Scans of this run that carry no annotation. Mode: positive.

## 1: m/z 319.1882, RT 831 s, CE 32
51.9403 Th, 103; 67.9352 Th, 138; 80.9488 Th, 62; 84.9378 Th, 164; 84.9597 Th, 583; 193.0562 Th, 69; 200.8555 Th, 65; 201.8663 Th, 150; 202.8733 Th, 632; 203.8794 Th, 160; 216.8913 Th, 77; 218.8683 Th, 708; 219.8734 Th, 196; 220.8837 Th, 999; 221.8862 Th, 140; 304.9403 Th, 289; 305.9440 Th, 60; 319.1928 Th, 945

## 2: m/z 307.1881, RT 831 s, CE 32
80.9480 Th, 520; 81.0721 Th, 336; 84.9602 Th, 515; 173.0505 Th, 453; 202.8716 Th, 344; 203.8790 Th, 298; 204.8716 Th, 317; 206.8878 Th, 387; 218.8681 Th, 346; 220.8800 Th, 999; 222.8846 Th, 590; 260.8366 Th, 309; 260.9005 Th, 344; 278.8503 Th, 763; 293.0784 Th, 335

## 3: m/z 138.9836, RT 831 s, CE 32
64.2007 Th, 999; 71.1627 Th, 798; 80.2244 Th, 792

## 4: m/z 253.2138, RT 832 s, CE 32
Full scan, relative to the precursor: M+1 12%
84.9595 Th, 10; 98.9844 Th, 12; 141.0548 Th, 10; 163.0060 Th, 6; 175.0063 Th, 9; 197.1174 Th, 28; 238.9461 Th, 6; 253.2142 Th, 999

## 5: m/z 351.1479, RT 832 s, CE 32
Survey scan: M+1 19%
73.0647 Th, 24; 84.9598 Th, 642; 102.9704 Th, 24; 201.8665 Th, 19; 202.8736 Th, 89; 218.8678 Th, 103; 220.8842 Th, 102; 230.8715 Th, 19; 258.8644 Th, 26; 272.9848 Th, 16; 274.9797 Th, 37; 286.9261 Th, 15; 304.9440 Th, 82; 319.1237 Th, 131; 322.9571 Th, 123; 336.9341 Th, 23; 337.1320 Th, 999; 337.2269 Th, 21

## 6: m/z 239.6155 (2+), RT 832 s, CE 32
84.9598 Th, 300; 89.0596 Th, 131; 95.0858 Th, 118; 99.0805 Th, 274; 105.0335 Th, 252; 109.1008 Th, 108; 148.5325 Th, 321; 157.5376 Th, 202; 180.9607 Th, 198; 181.9188 Th, 121; 198.9278 Th, 173; 199.9298 Th, 117; 206.9892 Th, 149; 211.0214 Th, 127; 224.9651 Th, 477; 225.0415 Th, 999; 226.0478 Th, 129; 227.0233 Th, 292

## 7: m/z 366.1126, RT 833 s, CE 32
73.9039 Th, 155; 80.9475 Th, 295; 219.1385 Th, 214; 219.8709 Th, 357; 290.1089 Th, 437; 306.2492 Th, 245; 308.1160 Th, 299; 334.0933 Th, 348; 337.9317 Th, 503; 352.1117 Th, 999

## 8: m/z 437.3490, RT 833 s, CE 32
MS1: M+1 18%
60.0565 Th, 128; 70.0661 Th, 161; 116.0717 Th, 195; 130.0994 Th, 70; 158.0927 Th, 500; 159.8129 Th, 46; 175.1188 Th, 423; 332.1393 Th, 58; 413.4046 Th, 65; 437.3537 Th, 999

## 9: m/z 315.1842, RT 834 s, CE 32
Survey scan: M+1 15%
80.9479 Th, 232; 84.9597 Th, 999; 237.1153 Th, 227; 255.1273 Th, 592; 255.2293 Th, 207; 256.2343 Th, 273; 279.1673 Th, 380; 283.0516 Th, 178; 297.1760 Th, 285; 301.0580 Th, 909

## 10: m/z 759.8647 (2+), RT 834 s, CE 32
291.8075 Th, 88; 397.9036 Th, 84; 405.8767 Th, 107; 435.9207 Th, 155; 437.9185 Th, 84; 439.9165 Th, 421; 440.9178 Th, 92; 453.9312 Th, 124; 584.8986 Th, 92; 596.8959 Th, 170; 597.8924 Th, 89; 598.8917 Th, 999; 599.8959 Th, 328; 600.8903 Th, 98; 612.8875 Th, 113; 757.8710 Th, 281; 759.8553 Th, 77; 920.8320 Th, 92

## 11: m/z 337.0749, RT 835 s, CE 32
127.0366 Th, 30; 190.8720 Th, 23; 201.8670 Th, 16; 202.8719 Th, 54; 208.8848 Th, 28; 218.8674 Th, 123; 220.8827 Th, 51; 230.8667 Th, 19; 234.9035 Th, 12; 258.8626 Th, 29; 276.8756 Th, 15; 290.9620 Th, 35; 304.9423 Th, 17; 308.8978 Th, 21; 308.9771 Th, 22; 319.2355 Th, 13; 322.9184 Th, 15; 337.0764 Th, 999

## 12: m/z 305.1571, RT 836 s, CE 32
51.9398 Th, 86; 67.9349 Th, 100; 201.8660 Th, 133; 202.8736 Th, 302; 203.8753 Th, 93; 216.8853 Th, 55; 218.8687 Th, 508; 219.8746 Th, 172; 220.8843 Th, 539; 221.8834 Th, 48; 230.8658 Th, 40; 234.8962 Th, 76; 236.8750 Th, 39; 242.9011 Th, 68; 258.8374 Th, 43; 276.8499 Th, 85; 290.9640 Th, 142; 305.1551 Th, 999

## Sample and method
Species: Homo sapiens
Mass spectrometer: Thermo Q Exactive HF-X Orbitrap
Material: NIST SRM 1950 blood plasma
Run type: standard
Sample: chromatography: Reversed phase; Acquity UPLC HSS T3 C18 (100 x 2.1mm, 1.8um)
Dataset: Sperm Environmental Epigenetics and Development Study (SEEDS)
